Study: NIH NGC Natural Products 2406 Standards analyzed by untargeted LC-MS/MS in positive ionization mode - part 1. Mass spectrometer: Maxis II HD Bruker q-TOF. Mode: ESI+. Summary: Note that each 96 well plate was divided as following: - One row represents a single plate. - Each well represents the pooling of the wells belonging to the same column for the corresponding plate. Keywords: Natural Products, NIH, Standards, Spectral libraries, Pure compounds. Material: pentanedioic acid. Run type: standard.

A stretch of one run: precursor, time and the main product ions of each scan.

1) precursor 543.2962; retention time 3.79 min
513.294 100
453.269 72
233.119 51
357.172 37
349.182 34
514.297 26
435.253 24
465.262 21
339.160 19
253.088 18
215.103 14
379.200 14
351.191 14
133.103 13
147.082 13
423.218 13
161.100 13
290.131 13
145.098 13
454.268 12
217.083 11
367.185 11
172.090 11
268.114 11
309.145 10
240.118 10
165.054 10
358.176 10

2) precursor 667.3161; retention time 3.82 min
451.251 100
469.264 75
247.098 56
381.208 55
433.242 28
529.279 21
452.255 20
470.265 15
393.214 12
147.118 12
248.099 9
382.212 7
161.097 7
415.235 7
79.021 7
363.199 7
434.246 6
530.288 6
383.187 6
135.078 6
339.162 5
119.083 5
365.183 5
187.149 5
147.080 5
159.082 5
229.087 5
379.190 4

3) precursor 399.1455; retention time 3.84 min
399.140 100
371.144 53
370.140 49
296.067 49
297.069 24
268.068 15
282.047 14
342.149 13
343.143 9
225.057 9
310.079 8
267.060 8
269.066 8
312.079 8
295.062 7
321.112 7
295.990 7
352.130 7
149.027 6
357.098 6
255.068 6
249.062 6
281.038 5
279.066 5
306.114 5
153.074 5
314.070 5
278.059 5

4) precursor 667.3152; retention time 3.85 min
451.252 100
469.258 98
247.097 81
381.207 59
529.285 35
433.241 30
470.266 26
382.214 23
452.251 19
147.116 17
248.100 14
135.080 13
79.021 12
434.243 11
229.085 11
205.159 11
191.142 10
231.138 9
357.174 9
173.098 9
363.199 9
161.097 8
133.102 8
530.295 8
145.101 8
415.229 8
143.086 8
489.107 7

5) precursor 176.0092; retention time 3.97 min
95.008 100
125.011 32
86.005 19
104.012 17
97.994 15
105.017 13
145.999 12
77.988 11
116.992 9
116.005 8
96.995 6
118.947 5
91.012 5

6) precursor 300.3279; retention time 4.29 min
300.325 100
149.132 40
205.193 16
93.068 13
121.107 10
94.036 10
121.023 9
109.103 7
282.319 6
283.322 6
212.944 6
223.082 6
150.135 6
259.288 5
135.117 5
182.941 4

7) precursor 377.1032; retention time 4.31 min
377.104 100
321.113 17
333.080 16
349.107 14
300.326 10
334.091 10
295.058 6
291.064 6
335.093 6
350.113 6
319.059 5
305.075 5
165.074 4
320.074 4
298.348 4
147.044 4
320.098 4
306.084 3
347.098 3
304.069 3
163.038 3
288.068 3
344.065 3
348.075 2
225.058 2
264.091 2
293.079 2
319.096 2

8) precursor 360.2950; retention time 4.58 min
79.022 100
265.253 21
282.281 19
83.049 10
97.063 9
139.112 8
100.078 8
153.124 6
83.079 6
121.100 5
109.099 5
80.023 5
97.102 4
125.101 4
247.245 4
266.256 4
111.099 4
96.082 3
331.040 3

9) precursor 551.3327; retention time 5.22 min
361.195 100
473.321 71
305.132 56
417.260 47
249.068 41
362.194 16
418.265 15
474.328 10
306.135 9
147.116 7
173.036 3

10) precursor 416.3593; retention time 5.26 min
79.021 100
338.344 80
321.315 24
135.118 11
303.303 9
97.066 8
339.347 7
163.144 6
226.220 6
142.124 6
121.100 5
268.263 5
170.154 5
79.055 5
123.115 4
109.105 4
207.207 4
114.090 4
167.144 4
107.085 4
93.070 4
100.117 4
296.294 3
156.135 3
205.202 3
81.071 3
111.081 3
322.322 3

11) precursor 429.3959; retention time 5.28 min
109.101 100
415.146 74
81.066 25
415.092 17
415.054 15
406.115 15
157.051 12
110.103 10
416.153 10
176.972 10
267.267 10
415.706 9
158.960 8
249.255 8
359.091 8
388.113 5
393.376 5

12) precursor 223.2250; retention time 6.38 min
150.136 100
92.058 27
107.080 22
114.949 18
81.071 17
107.054 15
91.054 14
136.121 12
123.115 11
135.076 11
149.125 9
164.141 9
119.952 9
100.891 8
154.944 8
105.043 7
104.900 6
205.189 6
206.202 5

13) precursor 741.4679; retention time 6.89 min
663.458 100
495.267 80
607.396 53
551.330 50
439.204 44
664.460 34
496.270 25
608.397 25
383.141 24
327.079 18
552.335 11
384.145 9
440.209 7
251.054 5
307.113 4
328.085 3
553.323 3
663.393 3

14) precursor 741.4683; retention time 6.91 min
663.459 100
495.269 94
551.329 58
439.207 56
607.397 53
383.142 39
496.274 25
664.459 21
608.392 20
327.079 19
552.337 18
440.197 10
685.449 9
497.283 5
328.085 5
383.086 4
384.140 4
147.117 4
215.239 4
307.111 4
441.216 3
495.080 3

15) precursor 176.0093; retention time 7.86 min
95.009 100
104.014 47
116.005 40
86.003 34
125.010 18
95.999 14
86.993 11
146.007 10
77.988 7
76.999 4
102.954 4
107.000 3

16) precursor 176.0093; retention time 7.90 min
95.009 100
116.005 40
86.003 37
104.014 36
125.010 17
146.008 14
96.001 10
86.994 9
76.998 9

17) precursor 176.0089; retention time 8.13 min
95.010 100
104.015 54
86.004 24
116.006 13
125.013 10
146.008 8
77.988 8
97.002 8
86.993 7
76.998 7
108.998 6
117.999 6
96.001 5
137.107 4
116.997 4
105.013 3
137.004 3
87.990 3
102.954 3

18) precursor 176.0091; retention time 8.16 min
95.009 100
104.013 41
116.006 22
146.009 19
86.003 17
125.013 13
77.000 10
86.994 8
96.003 7
105.003 7
97.003 6
95.132 5
107.002 4
116.057 4
107.994 3
130.022 3

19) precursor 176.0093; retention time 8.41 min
95.009 100
104.015 74
116.004 38
86.002 36
86.992 33
77.034 11
90.109 9
77.987 8
129.007 8
125.011 8
96.004 8
126.010 7
99.005 7
106.999 7
76.997 6
86.087 5

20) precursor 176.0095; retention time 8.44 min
95.009 100
104.015 50
116.005 18
86.993 17
86.003 11
96.005 9
113.021 6
94.939 5
97.993 5
85.953 5
109.983 5
125.009 4
103.988 3
